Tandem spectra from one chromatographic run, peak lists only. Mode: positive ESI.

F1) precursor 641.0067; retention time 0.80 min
# Large, >20%
602.020 334.085 307.969 263.100 582.010 277.006 253.187 399.025 327.203 282.092 439.991 149.059 168.970 374.065

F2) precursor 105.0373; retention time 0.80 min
# Large, >20%
105.034
# Medium, 5-20%
95.049

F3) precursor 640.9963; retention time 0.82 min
# Large, >20%
602.018 640.990 337.109 186.078 327.124 149.061 334.932 332.120 315.126 583.007 619.959 120.977 289.858 486.538

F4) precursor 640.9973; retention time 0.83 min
# Large, >20%
602.025 641.000 149.058 308.999 603.025 265.951 336.252 538.006 365.134 294.933 552.290 413.282 411.915 350.949

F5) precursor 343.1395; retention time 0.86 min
# Large, >20%
163.075 105.034
# Medium, 5-20%
164.077

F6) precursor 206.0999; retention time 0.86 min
# Large, >20%
188.070 146.059
# Medium, 5-20%
144.080 118.065 189.072 142.063 147.064
# Small, <5%
159.090

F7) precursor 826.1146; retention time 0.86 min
# Large, >20%
622.028 188.070 205.095
# Medium, 5-20%
623.034 189.072 413.980 331.953 540.002 146.058 562.074 206.100 477.989 203.053 289.936

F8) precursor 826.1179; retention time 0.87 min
# Large, >20%
622.028 205.097
# Medium, 5-20%
188.070 623.036
# Small, <5%
203.052 206.101 621.965 540.000

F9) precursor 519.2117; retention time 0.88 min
# Large, >20%
205.097 188.069
# Medium, 5-20%
146.061 189.076 206.103 337.096 482.098
# Small, <5%
348.048 476.478 105.032 256.111 205.055

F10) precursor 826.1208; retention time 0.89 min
# Large, >20%
622.029 188.070 205.097
# Medium, 5-20%
623.029 540.006 477.986
# Small, <5%
206.098

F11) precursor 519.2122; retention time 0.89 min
# Large, >20%
188.069 205.097 146.060
# Medium, 5-20%
189.074 206.102 144.082 159.090 487.568 147.061 206.080 160.072
# Small, <5%
215.030 278.038

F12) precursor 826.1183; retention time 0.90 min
# Large, >20%
622.030 205.098
# Medium, 5-20%
188.069 623.030 206.098
# Small, <5%
540.006

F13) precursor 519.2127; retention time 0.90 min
# Large, >20%
188.071 205.096 146.061
# Medium, 5-20%
206.097 189.072 149.059 144.082 337.107 132.080
# Small, <5%
118.062

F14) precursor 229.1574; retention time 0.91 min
# Large, >20%
116.072 229.156 86.098 105.032 149.058
# Medium, 5-20%
215.024 217.142 221.082 186.955 167.074 117.076 153.951 206.965 121.072

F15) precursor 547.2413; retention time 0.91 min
# Large, >20%
337.103 205.097 188.069 338.108
# Medium, 5-20%
146.059 334.079 233.074 339.110 215.024 393.670 206.094 336.849 347.182 386.041

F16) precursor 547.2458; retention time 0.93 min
# Large, >20%
205.096 337.103 188.070 338.107
# Medium, 5-20%
146.061 118.065 341.011 206.101 143.072 233.078 235.966 337.028 351.985 216.081

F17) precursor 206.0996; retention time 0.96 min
# Large, >20%
188.070 146.060
# Medium, 5-20%
189.074 144.080 118.065 159.090

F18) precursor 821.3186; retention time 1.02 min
# Large, >20%
622.032
# Medium, 5-20%
188.070 205.101 203.051 247.937 644.022 204.083 539.989 466.975 495.166
# Small, <5%
486.406 659.983 423.318 540.734

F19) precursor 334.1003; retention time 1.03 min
# Large, >20%
149.060
# Medium, 5-20%
150.061 105.031

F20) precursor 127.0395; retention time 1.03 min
# Large, >20%
127.039 84.961
# Medium, 5-20%
102.970 108.045 85.038
# Small, <5%
120.980 81.029 85.065

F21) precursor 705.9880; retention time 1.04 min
# Large, >20%
365.137 705.981 644.008
# Medium, 5-20%
407.060 337.101 602.004 622.020 538.032 479.141 366.149 339.212 493.978 645.014 408.017

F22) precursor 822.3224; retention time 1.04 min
# Large, >20%
622.025 188.069
# Medium, 5-20%
205.096 623.035 126.056 204.088 159.094 511.163 621.963 248.108 705.961 487.987 643.075 558.034

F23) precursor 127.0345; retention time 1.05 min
# Large, >20%
127.038 84.960
# Medium, 5-20%
102.970 109.030 88.953
# Small, <5%
85.945 84.046 109.046 111.994 99.003 98.984 118.034 113.980 85.965

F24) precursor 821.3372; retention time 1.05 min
# Large, >20%
622.028 188.073
# Medium, 5-20%
204.085 623.027 205.092 182.089 168.069 659.314 656.108 821.330 186.075 540.014 210.856 456.210

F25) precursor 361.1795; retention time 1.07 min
# Large, >20%
163.074
# Medium, 5-20%
164.078 105.033 163.039

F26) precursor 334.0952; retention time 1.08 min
# Large, >20%
149.059
# Medium, 5-20%
150.064 105.033

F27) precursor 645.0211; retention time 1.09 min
# Large, >20%
149.062 645.012 337.104 315.131 188.963 622.040
# Medium, 5-20%
601.969 603.018 494.196 151.065 456.218 192.898 310.930 334.093

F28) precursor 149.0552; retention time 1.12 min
# Large, >20%
149.059
# Medium, 5-20%
105.032
# Small, <5%
84.961 81.871 121.969 130.049 130.090 138.033 130.013

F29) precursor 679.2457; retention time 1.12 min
# Large, >20%
365.135 337.104
# Medium, 5-20%
366.140 338.110

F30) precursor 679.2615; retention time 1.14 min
# Large, >20%
365.135 337.105
# Medium, 5-20%
366.136 338.102

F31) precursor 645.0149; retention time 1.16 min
# Large, >20%
149.059 645.011 337.113 315.120 641.501 602.011
# Medium, 5-20%
150.061 587.379 307.098 464.450 291.112 372.843 250.074 155.988

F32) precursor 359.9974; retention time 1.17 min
# Large, >20%
163.074
# Medium, 5-20%
105.033 164.079 163.043 271.065
# Small, <5%
333.108 233.093 358.304

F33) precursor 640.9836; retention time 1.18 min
# Large, >20%
640.993 602.022 149.059 197.009 297.194 514.926 300.033 327.957 517.938 541.959
# Medium, 5-20%
282.079 337.109 455.011 561.696

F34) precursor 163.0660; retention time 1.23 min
# Large, >20%
105.033 145.085 139.985
# Medium, 5-20%
87.046 148.057 93.020 99.946 143.998

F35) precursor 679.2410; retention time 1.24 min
# Large, >20%
365.136 337.103 366.139
# Medium, 5-20%
338.106

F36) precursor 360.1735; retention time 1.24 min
# Large, >20%
163.074
# Medium, 5-20%
105.035 164.076 149.040
# Small, <5%
255.230

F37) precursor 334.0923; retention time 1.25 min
# Large, >20%
149.059
# Medium, 5-20%
150.063

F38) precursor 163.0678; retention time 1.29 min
# Large, >20%
105.031
# Medium, 5-20%
145.081 139.983 87.044 122.063 140.977 141.975 147.046

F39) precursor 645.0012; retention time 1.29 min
# Large, >20%
149.058 337.097 599.663 382.066 317.143 281.086 641.682 175.120 282.082 315.180 232.035 641.498 150.061 276.973

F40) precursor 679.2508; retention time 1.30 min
# Large, >20%
365.137 337.104 366.138
# Medium, 5-20%
338.106 367.137

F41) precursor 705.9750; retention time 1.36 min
# Large, >20%
365.133 644.008 705.978 366.138 407.051
# Medium, 5-20%
337.110 218.924 540.004 484.539 215.020 331.999 351.085 503.127 602.007

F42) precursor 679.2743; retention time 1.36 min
# Large, >20%
365.136 337.105
# Medium, 5-20%
366.144 338.109

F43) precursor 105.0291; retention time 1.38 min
# Large, >20%
105.033
# Medium, 5-20%
95.046

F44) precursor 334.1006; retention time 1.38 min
# Large, >20%
149.059
# Medium, 5-20%
150.062
# Small, <5%
105.033

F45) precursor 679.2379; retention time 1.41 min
# Large, >20%
365.134 337.105
# Medium, 5-20%
366.139 338.110 367.141
# Small, <5%
366.067

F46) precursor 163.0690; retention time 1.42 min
# Large, >20%
105.033
# Medium, 5-20%
117.038 160.876 127.974 136.091 119.978 146.998 136.957 143.999 99.044

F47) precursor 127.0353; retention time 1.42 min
# Large, >20%
84.960 97.990
# Medium, 5-20%
125.092 110.060 82.067 108.037 81.035 83.084

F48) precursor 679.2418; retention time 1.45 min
# Large, >20%
365.135 337.104
# Medium, 5-20%
366.139 338.107 365.085

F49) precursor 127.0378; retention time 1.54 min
# Large, >20%
127.038 84.960
# Medium, 5-20%
110.060 84.939 107.022 86.953 99.041 83.042 116.006

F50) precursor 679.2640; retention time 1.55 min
# Large, >20%
365.135 337.105 366.139
# Medium, 5-20%
338.109

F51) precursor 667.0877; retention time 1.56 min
# Large, >20%
622.028
# Medium, 5-20%
623.035 540.003 477.996
# Small, <5%
455.982 475.997

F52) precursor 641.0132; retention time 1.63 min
# Large, >20%
641.005 149.062 602.051 602.016 603.017 538.939 204.091 237.063 275.079 402.940 465.014 438.064 550.527 249.084

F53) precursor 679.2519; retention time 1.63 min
# Large, >20%
365.134 337.105 366.139
# Medium, 5-20%
338.102 367.147

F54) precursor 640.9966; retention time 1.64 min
# Large, >20%
640.999 602.010 254.989 485.951 603.031 316.942 337.110 366.131 149.051 254.909 282.903 360.875 487.543 325.265

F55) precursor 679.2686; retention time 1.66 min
# Large, >20%
365.135 337.105 366.135
# Medium, 5-20%
338.103
# Small, <5%
338.060

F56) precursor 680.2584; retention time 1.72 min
# Large, >20%
365.134 337.103 366.141
# Medium, 5-20%
338.105
# Small, <5%
365.081 339.107

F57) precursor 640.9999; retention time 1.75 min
# Large, >20%
602.021 582.023 333.983 393.976 186.083 439.961 454.088 615.993 267.037 543.128 374.706 400.074 261.066 348.908

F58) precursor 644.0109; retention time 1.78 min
# Large, >20%
644.008
# Medium, 5-20%
602.020 641.019 337.103 149.061 334.094 315.123 641.516 612.883 622.015 365.138
# Small, <5%
150.068 641.480 305.129

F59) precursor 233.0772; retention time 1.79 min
# Large, >20%
233.077 160.044
# Medium, 5-20%
209.068 215.019 156.106 105.032 204.943 150.099 214.925 124.089 207.013 148.976 164.028 189.911

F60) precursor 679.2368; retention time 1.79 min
# Large, >20%
365.136 337.104 366.137
# Medium, 5-20%
338.111 367.143

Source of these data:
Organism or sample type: Homo sapiens
MS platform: impact
Run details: material: feces; clinical group: healthy; method: C18 reverse phase, ESI positive, Maxis Impact HD; time: day 6; extract: ethanol-water (9:1)
Data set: Malawi Legume Study
